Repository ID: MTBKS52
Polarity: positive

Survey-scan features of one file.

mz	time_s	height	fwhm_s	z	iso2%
117.941	155	1.4e1	3	-	-
115.966	155	1.6e1	6	-	-
145.934	155	1.4e1	5	-	-
375.187	156	1.8e1	3	-	-
114.974	156	1.3e1	3	-	-
141.963	156	5.6e1	79	-	-
368.106	156	5.0e1	3	-	-
362.175	157	1.4e1	5	-	-
111.023	157	2.9e1	7	-	-
295.137	157	2.3e1	3	-	-
169.051	158	1.5e1	4	-	-
308.094	158	2.6e1	3	-	-
200.145	158	1.6e1	3	-	-
371.012	159	1.5e1	3	-	-
213.164	159	1.3e1	4	-	-
137.027	159	1.2e1	2	-	-
195.127	159	4.1e1	3	-	-
157.135	159	2.0e1	3	-	-
111.984	160	1.5e1	6	-	-
274.185	160	1.2e1	3	-	-
171.070	160	2.3e1	4	-	-
434.207	161	1.5e1	4	-	-
159.971	161	1.2e1	11	-	-
308.098	163	5.0e1	6	-	-
221.127	163	3.2e1	3	-	-
405.164	163	2.0e1	2	-	-
171.998	163	1.3e1	4	-	-
173.131	164	2.8e1	3	-	-
406.157	164	1.3e1	5	-	-
201.128	164	2.1e1	4	-	-
333.195	165	1.9e1	4	-	-
158.087	166	2.4e1	7	-	-
260.167	167	4.2e1	3	-	-
219.054	167	1.8e1	2	-	-
242.158	167	2.0e1	3	-	-
143.119	167	1.3e1	3	-	-
323.220	167	1.2e1	2	-	-
516.233	168	2.1e1	4	-	-
331.198	168	1.1e1	5	-	-
145.931	170	1.2e1	8	-	-
248.153	170	3.8e1	3	-	-
204.144	171	1.7e1	3	-	-
132.103	171	2.2e1	4	-	-
115.963	171	1.1e1	5	-	-
114.972	172	1.5e1	14	-	-
186.961	173	3.5e1	26	-	-
158.007	173	2.4e1	18	-	-
130.969	174	5.4e1	12	-	-
360.217	175	3.5e1	2	-	-
186.964	175	3.3e1	5	-	-
110.020	175	1.3e1	26	-	-
342.215	176	2.9e1	2	-	-
261.148	176	1.8e1	4	-	-
130.011	176	1.4e1	5	-	-
614.224	176	1.3e1	2	-	-
168.069	177	2.6e1	3	-	-
229.161	177	2.1e1	8	-	-
213.164	177	1.4e1	2	-	-
417.255	177	1.2e1	4	-	-
229.153	178	2.6e1	5	-	-
115.969	179	1.4e1	7	-	-
156.971	180	1.7e1	3	-	-
145.935	180	1.8e1	11	-	-
158.004	181	2.2e1	13	-	-
136.065	182	2.1e1	3	-	-
117.938	183	1.6e1	4	-	-
114.970	184	1.5e1	4	-	-
253.124	185	5.1e1	3	-	-
151.042	185	1.1e1	3	-	-
331.204	186	1.3e1	3	-	-
116.075	187	1.1e1	7	-	-
110.021	187	1.1e1	14	-	-
157.087	188	1.5e1	3	-	-
115.968	188	1.1e1	15	-	-
111.988	188	1.1e1	6	-	-
186.958	190	3.0e1	4	-	-
288.194	190	2.2e1	4	-	-
154.999	190	1.1e1	4	-	-
114.971	191	1.4e1	6	-	-
158.009	191	2.3e1	9	-	-
171.997	191	1.3e1	7	-	-
117.938	191	1.3e1	6	-	-
182.975	192	1.3e1	4	-	-
130.065	192	1.3e1	5	-	-
146.062	192	2.9e1	3	-	-
165.059	193	2.5e1	2	-	-
267.138	194	5.3e1	3	-	-
295.172	194	2.6e1	3	-	-
145.933	194	1.5e1	15	-	-
169.983	197	1.2e1	4	-	-
338.090	197	3.8e1	3	-	-
186.963	198	3.1e1	10	-	-
111.021	198	3.0e1	10	-	-
374.233	198	2.7e1	3	-	-
504.270	198	1.8e1	3	-	-
419.123	199	3.1e1	3	-	-
171.071	199	3.1e1	2	-	-
110.021	199	1.2e1	3	-	-
111.985	200	1.4e1	11	-	-
265.161	200	5.1e1	4	-	-
227.173	200	1.5e1	6	-	-
128.956	201	5.5e1	42	1	-
111.991	201	1.7e1	8	-	-
526.220	202	1.9e1	3	-	-
600.163	202	1.3e1	3	-	-
110.017	202	1.1e1	3	-	-
524.741	203	2.8e1	2	2	-
112.962	203	1.5e1	11	-	-
182.976	203	1.2e1	3	-	-
599.172	204	4.7e1	5	-	-
389.246	204	3.2e1	3	-	-
111.022	204	3.2e1	21	-	-
341.144	205	1.8e1	4	-	-
130.009	205	1.4e1	10	-	-
147.048	205	2.8e1	3	-	-
130.971	206	5.4e1	26	-	-
130.014	206	1.1e1	7	-	-
186.960	208	3.7e1	17	-	-
128.958	209	4.2e1	5	-	-
158.006	209	2.6e1	16	-	-
316.219	209	2.0e1	3	-	-
581.145	210	1.4e1	4	-	-
612.174	210	3.0e1	3	-	-
171.997	211	1.3e1	3	-	-
417.245	212	1.6e1	2	-	-
127.077	213	4.6e1	3	-	-
117.094	213	5.6e1	3	-	-
702.204	213	5.5e1	2	-	-
342.180	213	3.7e1	3	-	-
163.100	213	3.6e1	3	-	-
594.808	213	3.2e1	2	-	-
379.075	213	2.5e1	3	-	-
457.115	214	3.8e1	6	-	-
597.160	215	3.0e1	3	-	-
634.063	216	4.7e1	2	-	-
680.081	216	2.8e1	4	-	-
683.074	216	1.7e1	3	-	-
924.648	217	1.4e1	3	-	-
130.163	218	2.3e1	4	-	-
368.124	218	1.9e1	4	-	-
111.990	218	1.8e1	8	-	-
112.966	219	1.4e1	4	-	-
565.162	219	1.6e1	4	-	-
110.020	219	1.2e1	3	-	-
130.011	219	1.2e1	9	-	-
727.216	220	3.5e1	3	-	-
115.969	221	1.4e1	4	-	-
111.984	221	1.1e1	8	-	-
263.146	222	3.6e1	5	-	-
655.200	222	1.2e1	3	-	-
186.961	223	3.4e1	3	-	-
221.068	223	1.9e1	4	-	-
203.980	223	1.4e1	4	-	-
141.965	224	2.7e1	6	-	-
420.255	224	2.6e1	3	-	-
667.864	224	1.6e1	5	-	-
128.954	225	4.8e1	11	-	-
112.018	225	1.9e1	5	-	-
668.349	225	1.9e1	2	-	-
112.962	225	1.8e1	6	-	-
110.021	225	1.2e1	12	-	-
245.191	226	5.5e1	3	-	-
479.188	226	1.9e1	3	-	-
676.090	227	1.6e1	5	-	-
1794.370	227	5.2e1	3	-	-
1183.270	227	3.3e1	4	-	-
339.548	228	1.6e1	4	-	-
1212.223	228	1.5e1	3	-	-
681.086	228	5.0e1	4	1	-
924.640	228	1.6e1	7	-	-
607.108	228	1.6e1	4	-	-
986.319	228	1.3e1	3	-	-
634.566	229	1.7e1	4	-	-
647.135	229	1.6e1	3	-	-
177.062	230	5.5e1	5	-	-
728.225	230	3.5e1	4	-	-
338.555	231	4.1e1	6	-	-
605.127	231	1.1e1	5	-	-
608.607	231	3.3e1	4	-	-
318.038	231	2.5e1	5	-	-
986.318	231	1.7e1	2	-	-
636.085	232	2.0e1	4	-	-
604.126	232	1.4e1	4	-	-
1199.229	232	4.5e1	2	-	-
1198.227	232	3.4e1	3	-	-
599.613	232	3.0e1	2	2	-
1129.316	233	5.5e1	3	-	-
618.068	233	4.0e1	3	-	-
619.087	233	3.6e1	2	-	-
445.118	233	2.1e1	2	-	-
565.404	233	1.2e1	3	-	-
850.157	233	3.2e1	2	-	-
662.071	235	1.3e1	3	-	-
349.148	235	4.4e1	12	-	-
667.083	235	2.6e1	3	-	-
401.168	236	1.2e1	3	-	-
186.960	236	2.5e1	6	-	-
141.963	237	3.8e1	15	-	-
325.145	237	3.7e1	4	-	-
640.785	237	2.1e1	4	-	-
339.112	237	1.6e1	3	-	-
186.964	238	3.9e1	6	-	-
332.221	238	2.1e1	3	-	-
177.063	238	1.8e1	2	-	-
291.178	238	4.2e1	4	-	-
422.163	239	2.3e1	4	-	-
114.972	240	1.3e1	10	-	-
159.968	240	1.1e1	3	-	-
263.144	241	2.9e1	3	-	-
111.987	241	1.6e1	9	-	-
112.967	241	1.1e1	8	-	-
503.275	242	1.6e1	3	-	-
900.649	243	2.4e1	3	-	-
1750.400	243	2.5e1	2	-	-
531.595	243	2.0e1	2	-	-
1151.290	244	4.1e1	3	1	66
659.098	244	3.0e1	3	-	-
589.130	244	2.0e1	3	-	-
1167.286	244	1.3e1	3	-	-
1521.301	245	4.2e1	3	-	-
1294.203	245	3.5e1	2	-	-
582.149	246	1.5e1	4	-	-
757.233	248	4.3e1	4	-	-
599.612	248	2.5e1	3	-	-
771.195	249	2.5e1	3	-	-
310.047	249	2.3e1	5	-	-
593.619	249	2.2e1	3	2	-
620.083	249	1.9e1	5	-	-
618.569	249	1.8e1	3	-	-
1748.398	249	1.6e1	2	-	-
528.053	249	1.1e1	7	-	-
593.131	250	4.5e1	4	-	-
664.087	250	4.2e1	6	-	-
1185.231	250	2.7e1	4	-	-
551.146	250	4.2e1	3	-	-
591.619	250	3.2e1	4	-	-
588.141	251	1.9e1	6	-	-
564.225	251	1.6e1	4	-	-
612.167	251	1.4e1	4	-	-
644.293	251	1.1e1	4	-	-
933.170	252	1.4e1	3	-	-
330.559	252	2.6e1	4	-	-
577.158	253	2.9e1	5	-	-
633.577	253	1.2e1	3	-	-
145.935	253	1.2e1	10	-	-
610.267	254	3.6e1	4	-	-
237.194	255	4.9e1	5	-	-
619.137	257	2.0e1	3	-	-
594.148	257	1.9e1	6	-	-
633.127	257	2.3e1	3	-	-
552.305	258	1.4e1	4	-	-
102.013	258	1.3e1	2	-	-
611.159	259	3.8e1	4	-	-
141.966	259	3.6e1	9	-	-
593.148	259	2.9e1	5	-	-
158.006	259	2.4e1	19	-	-
130.013	259	1.2e1	5	-	-
154.995	259	1.1e1	5	-	-
279.170	260	4.1e1	3	-	-
209.088	260	1.5e1	3	-	-
141.964	262	3.4e1	18	-	-
536.232	262	4.6e1	4	-	-
427.034	263	2.7e1	3	-	-
581.174	263	1.3e1	5	-	-
156.968	263	1.1e1	4	-	-
105.036	263	5.1e1	3	-	-
810.122	263	3.1e1	4	-	-
801.212	264	3.4e1	3	-	-
841.132	265	5.2e1	4	1	-
1465.320	265	4.1e1	3	-	-
421.070	265	2.6e1	3	-	-
802.188	265	2.4e1	3	-	-
1467.279	265	1.3e1	3	-	-
786.210	265	3.4e1	3	-	-
559.066	265	2.5e1	4	-	-
177.062	265	2.1e1	3	-	-
664.077	266	2.5e1	4	1	-
804.450	267	1.6e1	4	-	-
556.175	267	1.5e1	4	-	-
804.437	267	2.8e1	4	-	-
804.767	267	1.7e1	3	-	-
171.999	267	1.2e1	5	-	-
634.076	267	1.1e1	3	-	-
128.955	268	5.2e1	28	-	-
611.173	268	4.8e1	11	-	-
613.168	268	1.3e1	4	-	-
580.189	269	5.2e1	4	-	-
736.749	269	4.9e1	3	3	-
577.159	269	3.5e1	8	-	-
496.221	269	5.4e1	2	-	-
737.073	270	4.6e1	5	-	-
111.982	270	1.9e1	5	-	-
771.218	270	1.5e1	4	-	-
100.511	270	1.2e1	7	-	-
682.149	271	1.9e1	3	-	-
627.218	271	1.3e1	6	-	-
715.141	272	2.0e1	3	-	-
777.092	272	1.5e1	2	-	-
158.006	273	2.6e1	8	-	-
496.221	274	3.6e1	2	-	-
611.175	274	2.8e1	3	-	-
632.342	274	1.9e1	3	-	-
169.980	274	1.5e1	6	-	-
755.193	274	3.3e1	3	-	-
811.130	274	3.2e1	3	-	-
812.144	275	1.3e1	2	-	-
790.203	275	4.1e1	4	-	-
421.069	275	2.0e1	2	-	-
139.989	276	1.4e1	2	-	-
756.330	277	1.8e1	3	-	-
112.018	277	2.1e1	23	-	-
342.216	278	4.3e1	4	-	-
163.136	278	4.1e1	3	-	-
609.180	278	3.3e1	5	-	-
647.319	278	1.4e1	4	-	-
186.961	278	4.0e1	30	-	-
578.164	278	1.8e1	5	-	-
543.191	279	5.0e1	3	-	-
137.064	279	4.4e1	4	-	-
611.163	279	3.8e1	5	-	-
369.120	279	3.1e1	4	-	-
193.091	279	2.1e1	5	-	-
535.153	279	1.4e1	3	-	-
609.189	280	4.4e1	5	-	-
165.059	281	5.3e1	4	-	-
148.053	281	3.7e1	3	-	-
540.253	281	3.3e1	3	-	-
856.185	281	1.2e1	3	-	-
318.190	282	1.9e1	4	-	-
469.195	283	2.5e1	3	-	-
158.006	283	2.5e1	16	-	-
341.140	283	1.6e1	5	-	-
110.021	283	1.3e1	3	-	-
831.246	285	2.9e1	3	-	-
656.191	285	2.8e1	3	-	-
736.403	285	2.3e1	4	1	-
866.956	285	1.9e1	3	2	-
756.339	285	1.4e1	7	-	-
112.020	286	2.3e1	5	-	-
625.186	286	1.9e1	4	-	-
115.970	286	1.3e1	3	-	-
145.935	286	1.2e1	10	-	-
554.219	286	1.1e1	2	-	-
141.962	286	3.0e1	8	-	-
626.310	287	3.2e1	4	-	-
186.959	289	3.6e1	4	-	-
172.001	289	1.2e1	4	-	-
578.164	289	1.9e1	4	-	-
428.072	290	4.7e1	4	-	-
429.084	290	3.5e1	4	-	-
851.264	290	1.9e1	4	-	-
427.570	290	1.2e1	4	-	-
1602.447	291	4.4e1	3	-	-
1656.384	291	3.5e1	2	-	-
679.101	291	3.0e1	3	-	-
944.136	291	1.2e1	3	-	-
195.068	291	2.6e1	3	-	-
429.575	291	1.5e1	3	-	-
1571.451	292	3.7e1	2	-	-
1627.375	292	1.5e1	2	-	-
797.678	292	4.6e1	4	1	51
1541.433	292	4.6e1	4	-	-
812.685	292	3.6e1	3	-	-
624.281	292	3.4e1	7	-	-
413.068	293	4.8e1	3	1	-
770.211	293	4.5e1	3	-	-
770.688	293	3.9e1	3	-	-
785.202	293	2.4e1	5	-	-
824.631	293	2.7e1	2	-	-
626.298	294	3.3e1	6	-	-
509.139	294	5.5e1	3	1	-
648.083	294	2.4e1	5	-	-
626.192	294	1.6e1	4	-	-
463.128	295	3.8e1	3	-	-
111.986	295	2.4e1	6	-	-
159.975	295	1.4e1	4	-	-
515.164	296	2.7e1	3	-	-
145.934	296	1.6e1	3	-	-
207.072	297	3.4e1	3	-	-
225.083	297	1.7e1	3	-	-
110.020	297	1.7e1	7	-	-
169.982	297	1.6e1	10	-	-
172.001	297	1.2e1	6	-	-
314.282	298	4.1e1	4	-	-
495.140	298	3.5e1	2	-	-
251.187	298	1.2e1	3	-	-
158.005	298	1.9e1	3	-	-
154.996	299	1.4e1	4	-	-
624.288	299	5.4e1	8	1	-
130.015	300	1.4e1	6	-	-
114.976	300	1.4e1	5	-	-
596.177	300	2.8e1	5	-	-
189.097	301	2.8e1	3	-	-
438.108	301	2.5e1	4	-	-
207.106	301	2.5e1	3	-	-
145.932	301	1.2e1	4	-	-
569.825	301	4.1e1	3	-	-
565.156	302	4.6e1	4	-	-
701.177	302	3.4e1	4	-	-
566.172	302	1.5e1	2	-	-
